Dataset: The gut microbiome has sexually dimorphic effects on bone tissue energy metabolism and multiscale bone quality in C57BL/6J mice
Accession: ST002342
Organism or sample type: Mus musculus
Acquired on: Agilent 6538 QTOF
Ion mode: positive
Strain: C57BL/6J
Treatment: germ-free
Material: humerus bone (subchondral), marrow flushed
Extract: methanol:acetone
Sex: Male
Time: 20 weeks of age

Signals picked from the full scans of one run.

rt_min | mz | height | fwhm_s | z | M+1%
9.79 | 220.927 | 1.6e3 | 10 | - | -
9.79 | 158.972 | 1.1e3 | 10 | - | -
9.79 | 110.970 | 9.9e2 | 12 | - | -
9.81 | 178.889 | 1.1e3 | 12 | - | -
9.84 | 120.903 | 1.7e3 | 15 | - | -
9.84 | 243.936 | 1.7e3 | 67 | - | -
9.88 | 222.895 | 1.1e3 | 23 | - | -
9.91 | 172.861 | 2.0e3 | 15 | - | -
9.93 | 1221.976 | 1.2e3 | 19 | - | -
9.95 | 128.960 | 2.3e3 | 48 | - | -
9.95 | 267.113 | 9.2e2 | 18 | - | -
9.97 | 126.089 | 2.2e3 | 91 | - | -
9.97 | 226.152 | 1.6e3 | 16 | - | -
9.97 | 133.072 | 1.4e3 | 8 | - | -
9.97 | 197.891 | 1.2e3 | 8 | - | -
10.00 | 111.940 | 3.7e3 | 53 | - | -
10.00 | 164.925 | 1.9e3 | 46 | - | -
10.00 | 111.965 | 1.7e3 | 65 | - | -
10.02 | 125.960 | 1.5e3 | 15 | - | -
10.02 | 324.886 | 1.3e3 | 18 | - | -
10.02 | 124.284 | 1.1e3 | 16 | - | -
10.04 | 217.103 | 3.6e3 | 37 | - | -
10.04 | 104.954 | 2.2e3 | 29 | - | -
10.04 | 204.889 | 2.2e3 | 26 | - | -
10.04 | 132.063 | 1.7e3 | 25 | - | -
10.04 | 245.095 | 1.5e3 | 30 | - | -
10.06 | 204.884 | 2.3e3 | 8 | - | -
10.06 | 124.163 | 1.5e3 | 16 | - | -
10.09 | 178.884 | 1.2e3 | 15 | - | -
10.09 | 124.214 | 9.6e2 | 8 | - | -
10.11 | 193.928 | 1.9e3 | 40 | - | -
10.11 | 140.915 | 1.6e3 | 19 | - | -
10.13 | 166.133 | 1.9e3 | 10 | - | -
10.13 | 132.899 | 1.6e3 | 102 | - | -
10.13 | 116.947 | 1.6e3 | 12 | - | -
10.13 | 120.078 | 1.4e3 | 19 | - | -
10.13 | 272.873 | 1.0e3 | 10 | - | -
10.16 | 100.939 | 1.7e3 | 40 | - | -
10.16 | 102.053 | 1.2e3 | 33 | - | -
10.16 | 124.183 | 1.1e3 | 25 | - | -
10.18 | 213.886 | 2.4e3 | 95 | - | -
10.20 | 110.956 | 2.0e3 | 12 | - | -
10.20 | 100.932 | 2.0e3 | 11 | - | -
10.20 | 124.287 | 9.6e2 | 11 | - | -
10.22 | 124.237 | 9.7e2 | 19 | - | -
10.25 | 126.089 | 1.4e3 | 8 | - | -
10.25 | 122.141 | 9.7e2 | 27 | - | -
10.27 | 134.891 | 2.2e3 | 37 | - | -
10.27 | 121.086 | 1.9e3 | 93 | - | -
10.29 | 115.956 | 4.1e3 | 26 | - | -
10.29 | 172.856 | 2.1e3 | 29 | - | -
10.29 | 104.104 | 1.4e3 | 15 | - | -
10.29 | 159.965 | 1.2e3 | 11 | - | -
10.31 | 113.935 | 1.8e3 | 15 | - | -
10.31 | 110.970 | 1.5e3 | 20 | - | -
10.31 | 221.874 | 1.2e3 | 22 | - | -
10.36 | 125.960 | 1.4e3 | 26 | - | -
10.36 | 324.886 | 1.2e3 | 22 | - | -
10.36 | 141.933 | 1.1e3 | 33 | - | -
10.38 | 174.874 | 1.6e3 | 38 | - | -
10.38 | 305.154 | 1.6e3 | 16 | - | -
10.40 | 285.271 | 1.8e3 | 12 | - | -
10.45 | 204.884 | 2.9e3 | 57 | - | -
10.45 | 118.907 | 2.0e3 | 12 | - | -
10.45 | 301.134 | 1.6e3 | 16 | - | -
10.47 | 102.940 | 1.6e3 | 7 | - | -
10.47 | 100.939 | 1.5e3 | 8 | - | -
10.47 | 124.272 | 9.5e2 | 8 | - | -
10.52 | 108.957 | 4.3e3 | 112 | - | -
10.52 | 152.901 | 1.9e3 | 41 | - | -
10.52 | 193.928 | 1.1e3 | 11 | - | -
10.52 | 124.287 | 9.7e2 | 7 | - | -
10.54 | 140.915 | 1.7e3 | 52 | - | -
10.54 | 161.977 | 1.6e3 | 48 | - | -
10.54 | 100.074 | 1.0e3 | 10 | - | -
10.56 | 217.097 | 4.3e3 | 20 | - | -
10.56 | 128.956 | 1.8e3 | 14 | - | -
10.59 | 285.276 | 2.3e3 | 23 | - | -
10.59 | 149.935 | 9.4e2 | 12 | - | -
10.59 | 215.083 | 7.8e2 | 8 | - | -
10.61 | 245.095 | 1.4e3 | 10 | - | -
10.61 | 148.093 | 1.1e3 | 11 | - | -
10.61 | 178.884 | 1.1e3 | 25 | - | -
10.61 | 179.904 | 8.9e2 | 22 | - | -
10.63 | 120.964 | 4.1e3 | 56 | - | -
10.63 | 110.067 | 2.2e3 | 98 | - | -
10.63 | 124.160 | 1.5e3 | 42 | - | -
10.63 | 102.937 | 1.4e3 | 11 | - | -
10.63 | 175.118 | 1.3e3 | 37 | - | -
10.65 | 200.852 | 1.8e3 | 49 | - | -
10.68 | 272.873 | 8.8e2 | 11 | - | -
10.70 | 158.959 | 1.7e3 | 76 | - | -
10.70 | 215.119 | 1.3e3 | 26 | - | -
10.72 | 318.871 | 1.4e3 | 14 | - | -
10.72 | 102.940 | 1.3e3 | 16 | - | -
10.72 | 194.932 | 1.1e3 | 37 | - | -
10.72 | 107.070 | 9.2e2 | 15 | - | -
10.75 | 174.143 | 2.0e3 | 60 | - | -
10.77 | 141.953 | 3.1e3 | 10 | - | -
10.77 | 193.923 | 1.5e3 | 57 | - | -
